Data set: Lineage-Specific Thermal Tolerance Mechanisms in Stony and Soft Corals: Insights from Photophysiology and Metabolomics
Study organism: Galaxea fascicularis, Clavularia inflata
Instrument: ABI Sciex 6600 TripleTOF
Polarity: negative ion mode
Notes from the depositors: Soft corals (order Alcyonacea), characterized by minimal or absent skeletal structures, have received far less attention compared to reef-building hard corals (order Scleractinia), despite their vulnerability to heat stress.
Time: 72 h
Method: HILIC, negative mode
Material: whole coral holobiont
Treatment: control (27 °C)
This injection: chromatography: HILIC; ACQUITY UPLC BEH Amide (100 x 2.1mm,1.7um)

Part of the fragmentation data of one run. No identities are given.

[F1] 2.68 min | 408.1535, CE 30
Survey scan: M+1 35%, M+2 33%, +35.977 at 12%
73.043 = 539; 140.979 = 150; 142.974 = 603; 166.011 = 162; 195.977 = 529; 251.134 = 999; 312.152 = 891

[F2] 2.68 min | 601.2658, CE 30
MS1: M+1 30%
601.265 = 999; 601.283 = 610

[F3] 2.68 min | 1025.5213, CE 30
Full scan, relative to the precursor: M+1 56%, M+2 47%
235.083 = 6; 289.175 = 7; 315.185 = 6; 315.203 = 5; 397.122 = 11; 397.131 = 9; 415.150 = 15; 673.371 = 7; 699.353 = 12; 699.383 = 6; 713.311 = 10; 971.539 = 34; 989.549 = 23; 1025.533 = 999

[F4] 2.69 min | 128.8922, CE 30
128.893 = 999

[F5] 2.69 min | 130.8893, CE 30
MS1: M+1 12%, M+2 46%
130.890 = 999

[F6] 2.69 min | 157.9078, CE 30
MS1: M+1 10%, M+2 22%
61.989 = 999

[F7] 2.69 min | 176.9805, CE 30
59.015 = 999

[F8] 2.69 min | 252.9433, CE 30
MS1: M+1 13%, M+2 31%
43.000 = 168; 120.976 = 88; 130.971 = 192; 180.939 = 205; 198.954 = 999

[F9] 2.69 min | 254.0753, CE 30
43.000 = 154; 125.032 = 395; 147.011 = 999; 197.954 = 497; 197.962 = 166

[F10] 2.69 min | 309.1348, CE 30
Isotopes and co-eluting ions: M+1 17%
59.014 = 150; 130.087 = 56; 164.985 = 63; 190.095 = 135; 203.105 = 278; 214.099 = 999; 229.120 = 295; 247.128 = 77; 250.036 = 154

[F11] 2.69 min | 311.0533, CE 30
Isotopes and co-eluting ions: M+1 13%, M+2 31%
59.013 = 349; 71.012 = 287; 173.049 = 448; 215.053 = 999

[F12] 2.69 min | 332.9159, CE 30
258.922 = 999; 260.923 = 571

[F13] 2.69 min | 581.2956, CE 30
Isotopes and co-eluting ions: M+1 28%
225.010 = 25; 581.300 = 999

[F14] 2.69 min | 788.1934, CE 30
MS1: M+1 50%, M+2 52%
144.872 = 60; 533.143 = 46; 581.290 = 96; 597.174 = 122; 609.162 = 246; 610.168 = 529; 645.144 = 999; 662.184 = 51; 662.195 = 128; 676.148 = 155; 734.222 = 108; 750.207 = 300; 752.202 = 164; 788.195 = 769

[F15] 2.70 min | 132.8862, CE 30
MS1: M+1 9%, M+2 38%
97.931 = 999; 132.884 = 998

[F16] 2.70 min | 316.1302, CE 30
125.072 = 999

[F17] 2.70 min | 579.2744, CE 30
164.985 = 445; 253.088 = 827; 253.094 = 551; 299.047 = 999

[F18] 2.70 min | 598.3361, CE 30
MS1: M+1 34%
218.104 = 200; 229.199 = 90; 283.238 = 94; 326.202 = 60; 327.232 = 999; 328.236 = 137; 329.243 = 102; 438.264 = 41; 546.342 = 393; 548.328 = 170; 579.286 = 64

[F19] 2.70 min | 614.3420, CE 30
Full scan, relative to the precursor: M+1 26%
212.103 = 57; 226.008 = 39; 356.983 = 332; 357.985 = 246; 496.274 = 174; 524.273 = 149; 556.292 = 368; 564.398 = 31; 570.280 = 93; 570.305 = 447; 570.345 = 47; 578.254 = 94; 614.334 = 999

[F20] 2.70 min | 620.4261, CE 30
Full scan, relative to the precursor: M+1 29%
173.115 = 23; 173.123 = 8; 201.146 = 350; 283.239 = 44; 301.034 = 40; 327.214 = 42; 327.233 = 141; 436.283 = 36; 546.334 = 81; 546.365 = 74; 620.430 = 999

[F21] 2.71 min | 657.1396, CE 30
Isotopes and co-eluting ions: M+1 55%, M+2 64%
517.150 = 7; 519.141 = 9; 545.146 = 46; 546.146 = 29; 547.147 = 12; 562.132 = 20; 562.158 = 38; 577.155 = 58; 577.230 = 10; 613.160 = 12; 621.160 = 77; 657.140 = 999

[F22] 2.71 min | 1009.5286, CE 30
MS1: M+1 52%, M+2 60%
657.140 = 13; 657.156 = 9; 657.494 = 18; 1009.531 = 999

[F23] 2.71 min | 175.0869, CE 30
59.017 = 999

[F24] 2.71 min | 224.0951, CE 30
83.020 = 999

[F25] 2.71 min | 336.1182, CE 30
96.961 = 514; 175.087 = 553; 254.013 = 999; 256.011 = 501

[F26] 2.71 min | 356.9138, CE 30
43.002 = 72; 59.013 = 252; 87.972 = 256; 123.948 = 183; 140.973 = 260; 258.924 = 528; 284.904 = 92; 284.917 = 277; 302.933 = 999

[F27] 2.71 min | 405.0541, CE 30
98.025 = 384; 126.937 = 194; 147.014 = 784; 166.013 = 222; 190.024 = 238; 212.057 = 753; 245.058 = 675; 305.132 = 753; 373.020 = 999

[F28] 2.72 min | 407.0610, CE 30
87.975 = 469; 112.035 = 317; 128.941 = 114; 140.976 = 356; 156.067 = 999

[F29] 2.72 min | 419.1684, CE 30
129.089 = 999; 365.134 = 560

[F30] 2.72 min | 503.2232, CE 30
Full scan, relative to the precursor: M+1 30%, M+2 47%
130.090 = 54; 199.095 = 45; 227.141 = 24; 257.116 = 102; 264.167 = 77; 284.158 = 255; 284.172 = 80; 299.152 = 55; 429.176 = 132; 467.215 = 137; 467.236 = 378; 467.252 = 999; 503.222 = 178

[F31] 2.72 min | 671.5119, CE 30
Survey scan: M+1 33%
140.012 = 29; 671.519 = 999

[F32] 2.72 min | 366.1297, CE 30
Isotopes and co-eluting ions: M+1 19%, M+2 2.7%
42.001 = 471; 124.044 = 405; 189.029 = 999

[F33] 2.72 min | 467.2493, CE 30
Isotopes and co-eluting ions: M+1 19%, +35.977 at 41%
129.059 = 57; 144.968 = 150; 195.970 = 140; 197.967 = 141; 227.138 = 75; 240.169 = 116; 248.970 = 197; 250.972 = 40; 252.972 = 79; 284.147 = 84; 284.169 = 126; 467.255 = 999

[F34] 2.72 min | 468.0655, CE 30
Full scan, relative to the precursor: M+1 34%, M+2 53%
115.975 = 999; 133.004 = 338; 382.070 = 191; 468.067 = 634

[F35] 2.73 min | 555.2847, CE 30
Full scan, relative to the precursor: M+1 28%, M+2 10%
225.006 = 8; 555.286 = 999

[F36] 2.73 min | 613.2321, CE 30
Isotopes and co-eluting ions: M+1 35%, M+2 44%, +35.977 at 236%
356.988 = 208; 374.997 = 73; 555.282 = 999; 577.257 = 48; 613.225 = 397

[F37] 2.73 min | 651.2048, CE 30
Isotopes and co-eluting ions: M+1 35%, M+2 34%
356.987 = 51; 358.990 = 63; 613.232 = 517; 615.232 = 999

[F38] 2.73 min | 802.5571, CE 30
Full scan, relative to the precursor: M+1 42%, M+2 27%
347.247 = 32; 365.262 = 46; 613.223 = 34; 615.225 = 68; 750.565 = 76; 752.547 = 175; 752.568 = 142; 784.544 = 376; 784.576 = 58; 802.560 = 999

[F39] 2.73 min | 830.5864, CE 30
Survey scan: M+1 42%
347.253 = 160; 365.260 = 141; 756.588 = 68; 780.562 = 69; 780.590 = 859; 803.463 = 105; 812.589 = 999; 830.576 = 920

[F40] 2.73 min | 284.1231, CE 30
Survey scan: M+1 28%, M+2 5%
41.997 = 999

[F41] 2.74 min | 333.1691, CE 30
42.002 = 45; 240.913 = 151; 258.919 = 999; 260.919 = 449

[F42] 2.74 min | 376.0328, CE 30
126.054 = 736; 178.050 = 999; 252.084 = 743; 296.087 = 805

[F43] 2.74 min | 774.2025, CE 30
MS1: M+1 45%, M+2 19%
609.146 = 34; 623.177 = 44; 626.197 = 44; 630.143 = 66; 644.163 = 62; 645.153 = 301; 645.225 = 35; 660.174 = 90; 661.152 = 90; 662.166 = 999; 704.194 = 56; 706.198 = 28; 736.213 = 128; 736.236 = 166; 738.227 = 218; 738.286 = 28; 774.209 = 170

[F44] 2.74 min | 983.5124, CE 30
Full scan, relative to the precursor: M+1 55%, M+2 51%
662.168 = 6; 983.512 = 999

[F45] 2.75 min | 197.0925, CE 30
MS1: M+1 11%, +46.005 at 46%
59.014 = 999

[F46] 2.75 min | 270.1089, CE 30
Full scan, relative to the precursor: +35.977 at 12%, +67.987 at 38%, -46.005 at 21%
130.890 = 646; 139.086 = 999; 141.005 = 335; 144.953 = 680

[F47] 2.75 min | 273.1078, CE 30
128.894 = 999

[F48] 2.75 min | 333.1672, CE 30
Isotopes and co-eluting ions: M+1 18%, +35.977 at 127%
175.049 = 75; 258.923 = 999; 258.980 = 92; 260.918 = 414; 260.947 = 69

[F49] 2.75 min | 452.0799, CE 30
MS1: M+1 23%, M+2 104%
130.090 = 227; 235.977 = 520; 263.965 = 129; 320.987 = 999; 408.082 = 241; 452.086 = 889

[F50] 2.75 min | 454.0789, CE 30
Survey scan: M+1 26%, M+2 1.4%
130.084 = 537; 155.117 = 293; 187.107 = 81; 209.954 = 597; 221.972 = 263; 237.969 = 999; 278.996 = 295; 322.979 = 529; 322.993 = 846; 344.020 = 764

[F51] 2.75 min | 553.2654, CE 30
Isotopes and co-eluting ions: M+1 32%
164.985 = 7; 553.268 = 999

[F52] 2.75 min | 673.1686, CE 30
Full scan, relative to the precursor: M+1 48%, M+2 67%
397.132 = 27; 578.176 = 85; 593.159 = 22; 593.177 = 32; 637.144 = 289; 637.176 = 190; 637.205 = 146; 670.979 = 11; 673.171 = 999

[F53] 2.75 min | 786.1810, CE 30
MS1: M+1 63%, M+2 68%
535.169 = 88; 571.167 = 23; 637.172 = 24; 674.146 = 808; 750.203 = 999; 786.191 = 40

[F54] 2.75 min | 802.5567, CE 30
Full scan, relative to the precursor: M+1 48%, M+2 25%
347.264 = 38; 365.259 = 36; 750.548 = 35; 752.541 = 31; 752.564 = 118; 784.543 = 382; 802.563 = 999

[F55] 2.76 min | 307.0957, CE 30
99.022 = 999

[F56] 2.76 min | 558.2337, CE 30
197.959 = 21; 283.262 = 425; 508.312 = 44; 508.335 = 657; 520.236 = 44; 522.226 = 67; 522.259 = 999

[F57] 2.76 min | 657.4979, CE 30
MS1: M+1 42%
140.012 = 6; 657.498 = 999

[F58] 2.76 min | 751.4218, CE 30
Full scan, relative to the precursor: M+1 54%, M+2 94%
409.316 = 37; 419.245 = 49; 628.418 = 76; 715.447 = 999; 751.422 = 578

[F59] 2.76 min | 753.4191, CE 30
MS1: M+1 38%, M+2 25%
715.381 = 47; 715.408 = 128; 715.453 = 372; 717.445 = 999; 753.413 = 537

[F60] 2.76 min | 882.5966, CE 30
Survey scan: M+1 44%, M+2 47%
808.630 = 216; 830.575 = 243; 832.578 = 49; 832.608 = 999; 882.609 = 702
